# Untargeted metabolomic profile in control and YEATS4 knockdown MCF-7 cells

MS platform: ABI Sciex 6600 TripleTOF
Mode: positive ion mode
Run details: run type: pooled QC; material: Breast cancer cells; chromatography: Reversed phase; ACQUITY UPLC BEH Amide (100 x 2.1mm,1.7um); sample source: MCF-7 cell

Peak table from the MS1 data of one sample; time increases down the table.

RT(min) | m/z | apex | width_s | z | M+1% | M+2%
7.98 | 368.158 | 9.3e3 | 6 | - | - | -
7.98 | 925.478 | 6.4e3 | 3 | - | - | -
7.98 | 925.080 | 4.3e3 | 3 | - | - | -
7.98 | 779.761 | 3.8e3 | 3 | 3 | 171 | -
7.98 | 770.898 | 3.2e3 | 3 | 2 | 72 | -
7.98 | 771.061 | 3.0e3 | 3 | 3 | 77 | -
7.98 | 698.419 | 2.6e3 | 8 | 1 | 58 | -
7.98 | 925.673 | 2.3e3 | 3 | - | - | -
7.98 | 873.813 | 2.1e3 | 3 | - | - | -
7.99 | 1110.201 | 1.0e4 | 4 | - | - | -
7.99 | 205.161 | 6.5e3 | 7 | - | - | -
7.99 | 925.273 | 5.3e3 | 4 | - | - | -
7.99 | 931.844 | 4.9e3 | 3 | 3 | 87 | -
7.99 | 286.098 | 4.4e3 | 17 | - | - | -
7.99 | 873.554 | 3.9e3 | 4 | - | - | -
7.99 | 924.875 | 2.7e3 | 3 | - | - | -
7.99 | 866.147 | 2.7e3 | 2 | - | - | -
7.99 | 1113.765 | 2.7e3 | 3 | - | - | -
7.99 | 878.354 | 2.1e3 | 3 | - | - | -
8.00 | 863.705 | 1.5e4 | 4 | 3 | 104 | -
8.00 | 863.595 | 1.3e4 | 4 | 3 | 125 | -
8.00 | 972.043 | 1.3e4 | 3 | - | - | -
8.00 | 1110.474 | 1.1e4 | 2 | - | - | -
8.00 | 1110.625 | 1.0e4 | 3 | - | - | -
8.00 | 1110.335 | 1.0e4 | 3 | - | - | -
8.00 | 972.171 | 8.8e3 | 3 | - | - | -
8.00 | 777.538 | 8.3e3 | 4 | - | - | -
8.00 | 974.416 | 8.2e3 | 4 | - | - | -
8.00 | 1110.758 | 6.6e3 | 4 | - | - | -
8.00 | 974.542 | 6.2e3 | 3 | - | - | -
8.00 | 1110.052 | 6.0e3 | 4 | 1 | 29 | -
8.00 | 1109.907 | 5.1e3 | 3 | - | - | -
8.00 | 1113.333 | 5.0e3 | 3 | - | - | -
8.00 | 444.048 | 4.8e3 | 14 | - | - | -
8.00 | 974.173 | 4.8e3 | 3 | - | - | -
8.00 | 999.210 | 3.4e3 | 3 | - | - | -
8.00 | 866.266 | 2.9e3 | 4 | - | - | -
8.00 | 1113.470 | 2.4e3 | 4 | - | - | -
8.00 | 234.916 | 2.3e3 | 17 | - | - | -
8.00 | 917.230 | 2.2e3 | 3 | - | - | -
8.00 | 332.574 | 2.0e3 | 35 | - | - | -
8.00 | 974.047 | 1.6e3 | 2 | - | - | -
8.01 | 777.920 | 8.7e3 | 2 | - | - | -
8.01 | 701.087 | 7.5e3 | 3 | - | - | -
8.01 | 777.432 | 7.0e3 | 4 | - | - | -
8.01 | 971.296 | 6.1e3 | 4 | - | - | -
8.01 | 1036.558 | 6.0e3 | 2 | 3 | 203 | -
8.01 | 701.753 | 6.0e3 | 3 | - | - | -
8.01 | 526.063 | 5.8e3 | 2 | - | - | -
8.01 | 526.318 | 5.1e3 | 3 | - | - | -
8.01 | 1018.043 | 3.9e3 | 3 | 2 | 103 | -
8.01 | 530.005 | 3.5e3 | 7 | 1 | 20 | -
8.01 | 974.921 | 1.7e3 | 3 | - | - | -
8.01 | 118.924 | 1.5e3 | 11 | - | - | -
8.02 | 681.624 | 1.1e4 | 3 | 2 | 69 | -
8.02 | 681.373 | 9.7e3 | 3 | 2 | 75 | -
8.02 | 1018.291 | 5.6e3 | 3 | - | - | -
8.02 | 908.830 | 4.4e3 | 3 | - | - | -
8.02 | 531.157 | 4.4e3 | 11 | - | - | -
8.02 | 909.162 | 2.0e3 | 3 | - | - | -
8.02 | 1017.788 | 2.0e3 | 3 | 1 | 86 | -
8.02 | 516.339 | 1.9e3 | 4 | - | - | -
8.02 | 470.166 | 1.7e3 | 5 | - | - | -
8.02 | 322.086 | 1.6e3 | 6 | - | - | -
8.03 | 264.058 | 7.3e3 | 12 | 1 | 19 | -
8.03 | 867.802 | 3.1e3 | 2 | - | - | -
8.03 | 474.073 | 2.5e3 | 10 | - | - | -
8.05 | 954.250 | 6.3e3 | 3 | - | - | -
8.05 | 991.024 | 5.6e3 | 4 | 2 | 81 | -
8.05 | 954.503 | 5.1e3 | 3 | - | - | -
8.05 | 824.783 | 3.5e3 | 3 | - | - | -
8.05 | 820.450 | 2.4e3 | 3 | - | - | -
8.05 | 821.197 | 1.9e3 | 4 | - | - | -
8.05 | 825.116 | 1.9e3 | 3 | - | - | -
8.06 | 484.994 | 4.2e3 | 12 | - | - | -
8.06 | 1037.297 | 3.3e3 | 2 | 2 | 107 | -
8.06 | 892.321 | 3.0e3 | 4 | 1 | 45 | -
8.06 | 835.475 | 2.9e3 | 7 | - | - | -
8.06 | 158.955 | 2.5e3 | 23 | - | - | -
8.06 | 459.641 | 2.3e3 | 4 | - | - | -
8.06 | 349.086 | 2.0e3 | 28 | - | - | -
8.06 | 835.307 | 1.8e3 | 4 | 3 | 156 | -
8.06 | 289.058 | 1.8e3 | 4 | - | - | -
8.07 | 369.264 | 3.3e3 | 5 | - | - | -
8.07 | 900.493 | 3.0e3 | 2 | - | - | -
8.07 | 1002.365 | 2.4e3 | 3 | - | - | -
8.07 | 341.019 | 1.8e3 | 6 | - | - | -
8.07 | 698.418 | 1.7e3 | 4 | - | - | -
8.07 | 310.102 | 1.7e3 | 8 | - | - | -
8.08 | 474.067 | 3.1e3 | 7 | - | - | -
8.08 | 258.672 | 3.0e3 | 8 | - | - | -
8.08 | 1002.566 | 3.0e3 | 5 | - | - | -
8.08 | 870.352 | 2.2e3 | 4 | 1 | 38 | -
8.08 | 334.225 | 2.2e3 | 6 | - | - | -
8.08 | 846.346 | 1.9e3 | 4 | - | - | -
8.09 | 351.252 | 5.7e3 | 4 | 1 | 15 | -
8.09 | 306.228 | 5.1e3 | 4 | 1 | 18 | -
8.09 | 240.180 | 5.0e3 | 4 | - | - | -
8.09 | 241.914 | 2.0e3 | 4 | - | - | -
8.09 | 251.134 | 1.7e3 | 8 | - | - | -
